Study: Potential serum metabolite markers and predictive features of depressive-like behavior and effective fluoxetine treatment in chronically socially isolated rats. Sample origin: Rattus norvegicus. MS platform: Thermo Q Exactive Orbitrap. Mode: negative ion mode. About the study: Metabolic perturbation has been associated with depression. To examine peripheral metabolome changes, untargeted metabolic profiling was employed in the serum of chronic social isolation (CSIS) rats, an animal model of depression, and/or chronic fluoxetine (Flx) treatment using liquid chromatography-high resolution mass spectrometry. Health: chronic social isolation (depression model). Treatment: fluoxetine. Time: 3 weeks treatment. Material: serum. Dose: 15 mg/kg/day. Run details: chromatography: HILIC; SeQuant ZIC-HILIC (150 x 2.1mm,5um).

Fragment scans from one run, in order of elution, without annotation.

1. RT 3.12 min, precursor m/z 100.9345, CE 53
[(77.105,422)|(79.988,427)|(91.975,999)|(100.934,604)]

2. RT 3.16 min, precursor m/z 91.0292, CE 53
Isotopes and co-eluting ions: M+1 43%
[(74.720,150)|(82.236,126)|(83.704,132)|(91.029,999)]

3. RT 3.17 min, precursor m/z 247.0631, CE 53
[(66.899,136)|(81.954,297)|(91.974,170)|(101.006,291)|(108.023,174)|(119.052,999)|(121.031,264)|(121.067,743)|(145.033,393)|(160.848,170)|(165.056,462)|(233.001,160)|(247.063,692)]

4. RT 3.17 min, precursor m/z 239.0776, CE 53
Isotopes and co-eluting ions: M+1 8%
[(56.835,688)|(58.987,667)|(85.543,839)|(95.462,941)|(118.511,796)|(188.062,999)]

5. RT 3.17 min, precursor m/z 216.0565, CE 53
[(58.086,130)|(80.069,157)|(114.026,999)|(122.141,147)|(184.103,160)|(216.056,475)]

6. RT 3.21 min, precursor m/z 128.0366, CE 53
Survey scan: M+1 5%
[(50.048,7)|(50.984,7)|(82.030,24)|(108.851,9)|(128.037,999)]

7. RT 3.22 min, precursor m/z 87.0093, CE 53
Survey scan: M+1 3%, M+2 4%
[(50.572,135)|(51.146,151)|(55.181,162)|(80.044,146)|(87.010,999)]

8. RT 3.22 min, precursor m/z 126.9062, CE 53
[(82.946,10)|(126.906,999)]

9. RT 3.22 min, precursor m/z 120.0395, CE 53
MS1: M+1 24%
[(62.090,73)|(72.993,210)|(73.997,291)|(75.009,264)|(76.012,174)|(91.975,125)|(92.052,125)|(101.863,76)|(120.040,999)]

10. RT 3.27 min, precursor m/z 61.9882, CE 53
[(61.988,999)]

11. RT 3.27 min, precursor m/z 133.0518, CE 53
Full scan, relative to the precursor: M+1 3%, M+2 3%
[(71.014,640)|(104.966,332)|(133.052,999)]

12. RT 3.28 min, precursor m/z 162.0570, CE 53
[(118.031,254)|(131.020,256)|(147.034,250)|(155.825,219)|(162.057,999)]

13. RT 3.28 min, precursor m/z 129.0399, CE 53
[(53.972,319)|(61.904,280)|(67.413,307)|(129.040,999)]

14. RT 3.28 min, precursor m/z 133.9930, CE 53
[(51.044,187)|(55.661,162)|(56.331,204)|(78.466,205)|(79.195,226)|(79.958,209)|(80.965,999)]

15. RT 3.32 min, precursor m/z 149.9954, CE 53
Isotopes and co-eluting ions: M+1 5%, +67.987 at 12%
[(50.585,401)|(50.723,324)|(52.400,346)|(66.948,425)|(96.066,444)|(149.995,999)]

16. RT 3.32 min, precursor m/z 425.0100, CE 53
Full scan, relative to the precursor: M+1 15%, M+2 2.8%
[(54.217,66)|(66.745,82)|(79.730,87)|(87.309,74)|(122.334,108)|(126.906,999)|(140.498,79)|(171.641,88)|(271.864,91)]

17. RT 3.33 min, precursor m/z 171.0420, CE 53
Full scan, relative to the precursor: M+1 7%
[(57.429,312)|(89.172,428)|(89.735,328)|(91.974,592)|(97.021,417)|(100.041,999)]

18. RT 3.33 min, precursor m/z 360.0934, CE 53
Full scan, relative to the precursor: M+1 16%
[(56.922,543)|(61.988,999)|(70.071,555)|(207.030,703)|(256.204,668)]

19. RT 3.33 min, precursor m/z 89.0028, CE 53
[(71.014,999)|(87.009,595)]

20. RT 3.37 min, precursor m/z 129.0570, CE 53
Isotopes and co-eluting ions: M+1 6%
[(54.163,686)|(59.133,768)|(60.395,747)|(73.323,696)|(87.168,729)|(91.975,999)|(102.974,659)]

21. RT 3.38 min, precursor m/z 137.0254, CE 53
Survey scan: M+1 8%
[(65.040,77)|(93.035,999)|(137.026,70)]

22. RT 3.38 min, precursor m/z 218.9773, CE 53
[(91.977,52)|(93.035,999)|(137.026,280)|(139.031,46)|(218.979,54)]

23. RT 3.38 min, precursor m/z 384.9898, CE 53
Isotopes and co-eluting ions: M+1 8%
[(64.372,753)|(82.163,784)|(89.664,753)|(103.643,786)|(106.859,784)|(110.482,999)|(126.906,928)|(145.247,903)|(152.141,704)|(242.625,958)|(292.370,917)]

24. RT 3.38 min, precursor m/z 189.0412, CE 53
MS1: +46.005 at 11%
[(53.663,268)|(63.580,312)|(87.706,269)|(91.975,409)|(98.523,316)|(106.872,280)|(129.021,999)]

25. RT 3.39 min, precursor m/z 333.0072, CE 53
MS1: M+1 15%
[(74.054,138)|(91.020,159)|(91.974,210)|(117.036,984)|(216.813,136)|(253.051,999)|(333.007,413)]

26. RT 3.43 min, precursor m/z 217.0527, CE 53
[(93.035,999)|(96.961,42)|(137.026,327)]

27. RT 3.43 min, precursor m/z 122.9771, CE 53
[(79.958,999)|(94.982,168)|(122.977,304)]

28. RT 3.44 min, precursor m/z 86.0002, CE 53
[(53.746,97)|(56.900,113)|(74.780,104)|(77.542,108)|(86.000,999)]

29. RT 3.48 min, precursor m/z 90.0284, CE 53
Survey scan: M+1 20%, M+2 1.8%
[(64.077,16)|(72.017,22)|(73.897,19)|(90.029,999)]

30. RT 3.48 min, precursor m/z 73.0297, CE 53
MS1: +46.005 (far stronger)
[(55.019,181)|(62.561,31)|(73.030,999)]

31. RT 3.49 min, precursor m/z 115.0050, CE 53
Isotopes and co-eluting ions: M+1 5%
[(50.587,253)|(54.682,324)|(62.626,356)|(68.687,323)|(71.014,999)|(105.570,280)]

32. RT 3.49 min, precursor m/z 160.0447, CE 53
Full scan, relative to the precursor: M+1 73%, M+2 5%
[(57.636,383)|(58.030,999)|(61.971,318)|(67.104,383)|(76.822,441)|(104.172,385)|(152.603,364)]

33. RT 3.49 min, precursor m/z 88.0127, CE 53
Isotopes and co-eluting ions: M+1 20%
[(51.532,313)|(75.995,350)|(79.329,376)|(88.013,999)]

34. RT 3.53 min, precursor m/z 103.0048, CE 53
[(57.034,999)|(59.014,738)|(73.030,386)]

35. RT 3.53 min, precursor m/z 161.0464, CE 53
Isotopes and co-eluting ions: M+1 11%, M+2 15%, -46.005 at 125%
[(57.034,673)|(71.050,384)|(87.009,676)|(99.046,546)|(150.002,392)|(161.047,999)]

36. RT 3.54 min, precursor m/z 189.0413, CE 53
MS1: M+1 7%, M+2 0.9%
[(68.998,105)|(72.017,93)|(72.965,66)|(91.976,105)|(99.010,314)|(100.013,312)|(129.021,445)|(130.024,999)|(175.022,297)]

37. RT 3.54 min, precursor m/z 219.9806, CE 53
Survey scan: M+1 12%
[(93.035,206)|(94.039,999)|(96.043,45)|(138.029,262)|(219.980,52)]

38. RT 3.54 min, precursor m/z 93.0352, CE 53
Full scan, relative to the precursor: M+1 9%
[(65.014,5)|(65.040,57)|(75.024,6)|(93.035,999)]

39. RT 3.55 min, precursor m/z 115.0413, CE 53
[(63.269,395)|(67.609,511)|(71.014,999)|(72.463,383)|(101.564,386)|(103.170,389)|(107.403,418)|(115.041,632)]

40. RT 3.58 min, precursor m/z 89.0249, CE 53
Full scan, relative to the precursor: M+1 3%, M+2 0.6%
[(59.047,5)|(71.014,35)|(84.983,7)|(87.009,16)|(89.025,999)]

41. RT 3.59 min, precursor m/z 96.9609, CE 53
[(79.958,294)|(96.961,999)]

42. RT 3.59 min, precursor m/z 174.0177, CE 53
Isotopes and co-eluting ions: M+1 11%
[(51.906,134)|(79.958,675)|(94.039,999)]

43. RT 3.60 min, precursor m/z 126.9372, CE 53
[(82.946,999)|(91.398,407)]

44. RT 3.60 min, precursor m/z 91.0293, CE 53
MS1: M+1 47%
[(74.958,149)|(91.029,999)]

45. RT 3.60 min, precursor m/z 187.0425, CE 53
[(50.706,44)|(51.792,45)|(57.265,48)|(77.354,56)|(85.423,54)|(115.022,999)|(139.394,57)|(145.607,77)|(187.043,805)]

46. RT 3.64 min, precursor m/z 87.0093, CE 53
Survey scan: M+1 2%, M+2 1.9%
[(66.860,100)|(69.652,110)|(70.149,100)|(76.599,103)|(82.695,105)|(87.009,999)]

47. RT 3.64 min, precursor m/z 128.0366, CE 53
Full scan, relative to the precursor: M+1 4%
[(61.375,43)|(63.105,45)|(68.209,50)|(71.862,51)|(82.155,46)|(83.526,54)|(89.997,47)|(128.037,999)]

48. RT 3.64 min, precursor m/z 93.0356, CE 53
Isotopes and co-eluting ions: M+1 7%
[(65.040,53)|(93.035,999)]

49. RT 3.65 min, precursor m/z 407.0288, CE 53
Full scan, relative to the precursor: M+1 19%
[(87.952,172)|(93.036,999)|(137.026,431)|(171.948,199)|(216.982,316)|(293.882,232)|(300.358,213)]

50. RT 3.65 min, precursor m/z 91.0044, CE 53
[(71.887,920)|(76.070,999)]

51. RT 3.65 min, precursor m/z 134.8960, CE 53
[(58.027,104)|(99.927,633)|(115.022,255)|(134.896,999)]

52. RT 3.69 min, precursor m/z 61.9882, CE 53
[(61.988,999)]

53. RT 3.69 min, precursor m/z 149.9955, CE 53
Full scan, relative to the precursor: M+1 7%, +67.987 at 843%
[(50.922,412)|(78.050,585)|(80.893,577)|(93.035,999)|(149.995,636)]

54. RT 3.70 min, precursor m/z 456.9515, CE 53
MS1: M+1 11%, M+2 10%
[(93.035,999)|(96.961,94)|(108.023,79)|(137.026,236)|(209.922,49)|(216.983,81)|(324.980,58)|(369.693,58)|(456.953,91)]

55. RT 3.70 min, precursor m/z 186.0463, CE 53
[(89.964,96)|(91.972,84)|(114.026,936)|(186.046,999)]

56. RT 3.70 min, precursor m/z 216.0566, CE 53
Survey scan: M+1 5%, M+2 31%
[(55.056,100)|(93.035,301)|(114.026,999)|(128.078,119)|(137.025,111)|(216.057,651)]

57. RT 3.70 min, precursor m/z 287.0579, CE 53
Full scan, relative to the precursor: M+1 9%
[(66.053,301)|(115.022,999)|(162.928,258)|(219.188,272)|(230.248,272)|(287.059,828)]

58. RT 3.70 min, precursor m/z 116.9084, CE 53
[(73.030,999)|(91.087,148)|(91.975,169)|(99.927,373)]

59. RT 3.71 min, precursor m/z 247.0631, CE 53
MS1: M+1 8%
[(91.974,386)|(101.006,367)|(108.023,657)|(115.022,739)|(145.033,421)|(152.012,351)|(167.036,335)|(180.865,276)|(247.063,999)]

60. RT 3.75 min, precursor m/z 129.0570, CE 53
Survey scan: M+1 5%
[(52.963,758)|(57.046,802)|(99.010,999)|(99.926,818)]
